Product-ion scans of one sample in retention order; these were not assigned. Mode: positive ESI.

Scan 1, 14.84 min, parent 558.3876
TALL, 20-100%: 95.0816 / 125.0867 / 128.0632 / 279.1721 / 292.1977 / 297.9927 / 314.1479 / 317.0153 / 327.2124 / 342.1355 / 361.1148 / 380.2387 / 383.0370 / 385.2839 / 391.2766 / 407.2915 / 414.1817 / 434.8840 / 435.3286 / 436.1344 / 471.3390 / 488.3569 / 489.3703 / 503.3575 / 507.3671 / 521.4205 / 542.3433 / 555.3818

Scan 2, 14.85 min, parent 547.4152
TALL, 20-100%: 107.0843 / 305.2350 / 455.3507 / 457.3692 / 458.3881 / 475.3780 / 493.3828 / 494.3941 / 511.4061 / 512.4092 | MEDIUM, 5-20%: 95.0881 / 106.0606 / 119.0784 / 131.0759 / 294.1396 / 297.1475 / 307.1143 / 333.2786 / 334.1310 / 355.0482 / 369.2997 / 377.1276 / 389.3171 / 407.3425 / 409.1701 / 433.2486 / 476.3703 / 514.2704

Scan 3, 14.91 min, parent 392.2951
TALL, 20-100%: 98.0920 / 392.2928 | MEDIUM, 5-20%: 130.0660 / 156.0819 / 356.1760 / 374.1829 / 378.2867 | SHORT, 0-5%: 95.0758 / 96.0372 / 99.1018 / 109.0967 / 117.0705 / 119.0801 / 129.0717 / 133.0994 / 144.0774 / 146.0856 / 190.0818 / 215.1134 / 297.2173 / 313.1604 / 344.2276 / 364.2676 / 372.2597 / 373.2565 / 376.2792 / 379.2827 / 390.2383

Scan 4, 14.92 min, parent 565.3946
TALL, 20-100%: 279.1488 / 309.1955 / 313.2401 / 335.6853 / 493.4090 / 511.3976 / 563.3503 | MEDIUM, 5-20%: 109.0782 / 267.1546 / 295.1624 / 299.1580 / 339.1099 / 340.2887 / 363.2180 / 367.0991 / 385.8467 / 408.2268 / 409.1190 / 438.3477 / 455.3736 / 503.1979 / 508.8919 / 521.2748 / 531.3745 / 534.2535 / 547.5096 / 560.1975 / 561.8069

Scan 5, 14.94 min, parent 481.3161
TALL, 20-100%: 479.3217 / 481.3128 | SHORT, 0-5%: 97.0966 / 104.0495 / 132.0385 / 142.0944 / 265.1244 / 276.2011 / 281.0799 / 288.0591 / 291.2434 / 299.0687 / 302.1318 / 304.1606 / 321.1999 / 327.2141 / 345.2645 / 346.1081 / 346.2524 / 368.1091 / 373.1507 / 375.9837 / 394.3049 / 411.2790 / 419.1127 / 451.3169 / 462.3147 / 466.1715

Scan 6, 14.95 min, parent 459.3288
TALL, 20-100%: 91.0512 / 105.0730 / 107.1085 / 109.0637 / 121.0603 / 149.0849 / 150.1437 / 273.1688 / 281.1697 / 289.1167 / 289.2017 / 293.0183 / 307.2210 / 316.1129 / 326.0970 / 352.2686 / 357.2789 / 359.1487 / 369.2792 / 387.2831 / 389.3243 / 397.1713 / 403.3285 / 405.2932 / 405.4066 / 406.2880 / 423.3113 / 429.1042

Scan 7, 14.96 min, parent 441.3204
TALL, 20-100%: 98.0962 / 105.0709 / 117.0818 / 123.1138 / 156.0763 / 174.1115 / 286.0634 / 286.1682 / 289.2137 / 291.1100 / 297.1483 / 309.1411 / 324.0716 / 327.1296 / 349.2624 / 350.1967 / 353.2596 / 372.2927 / 387.2121 / 389.2881 / 395.2024 / 396.1484 / 405.3757 / 406.2939 / 411.1190 / 427.0735 / 438.3371 / 439.2398

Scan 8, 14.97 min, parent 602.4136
TALL, 20-100%: 155.9366 / 159.0700 / 271.0465 / 316.1659 / 324.0550 / 371.2264 / 371.3590 / 382.0919 / 394.3117 / 411.2551 / 429.2659 / 469.3074 / 472.1225 / 487.3038 / 513.3891 / 531.4144 / 539.2141 / 547.4258 / 561.2769 / 587.1705 / 589.4352 / 600.3886 | MEDIUM, 5-20%: 373.3365 / 379.3017 / 481.2452 / 547.3116 / 570.2048 / 600.2396

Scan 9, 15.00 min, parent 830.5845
TALL, 20-100%: 353.2453 / 354.2532 / 371.2516 / 372.2617 / 389.2646 / 390.2735 / 424.3036 / 425.3083 / 814.5533 | MEDIUM, 5-20%: 254.1662 / 271.1685 / 272.1834 / 317.2311 / 335.2432 / 336.2354 / 407.2811 / 426.3081 / 813.5483 / 815.5538 | SHORT, 0-5%: 286.1895 / 297.1834 / 298.2042 / 337.2410 / 355.2510 / 796.5651 / 816.5673

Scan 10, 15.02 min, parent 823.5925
TALL, 20-100%: 394.3038 / 395.3181 / 418.1362 | MEDIUM, 5-20%: 255.0926 / 303.1855 / 331.2173 / 335.2424 / 337.2391 / 353.3378 / 355.2572 / 367.1950 / 383.2346 / 384.2487 / 389.2619 / 396.3138 / 399.9113 / 407.2729 / 407.7206 / 419.0120 / 419.2325 / 420.1688 / 420.2797 / 430.2487 / 482.2728 / 734.9992 / 783.4795 / 783.6829 / 816.4846

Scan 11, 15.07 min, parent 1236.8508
TALL, 20-100%: 353.2467 / 371.2525 / 389.2666 / 390.2711 / 424.3054 / 425.3075 / 830.5740 / 831.5807 | MEDIUM, 5-20%: 335.2376 / 354.2477 / 355.2547 / 372.2553 / 407.2820 / 429.2599 / 813.5593 / 814.5508 / 832.5825 | SHORT, 0-5%: 271.1734 / 336.2481 / 391.2807 / 408.2786 / 815.5631 / 835.5371

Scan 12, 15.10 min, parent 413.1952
TALL, 20-100%: 130.0637 | MEDIUM, 5-20%: 131.0645 / 296.1492 | SHORT, 0-5%: 103.0508 / 284.1310

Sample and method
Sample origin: Bacteria (unidentified marine isolate)
MS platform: micrOTOF-Q II
Sample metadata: medium: A1 liquid medium; material: bacterial culture extract; insecticidal activity class: C; extract: ethyl acetate; method: C18 reverse phase, ESI positive, micrOTOF-Q II
Dataset: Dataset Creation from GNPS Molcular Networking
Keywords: Marine, Bacteria
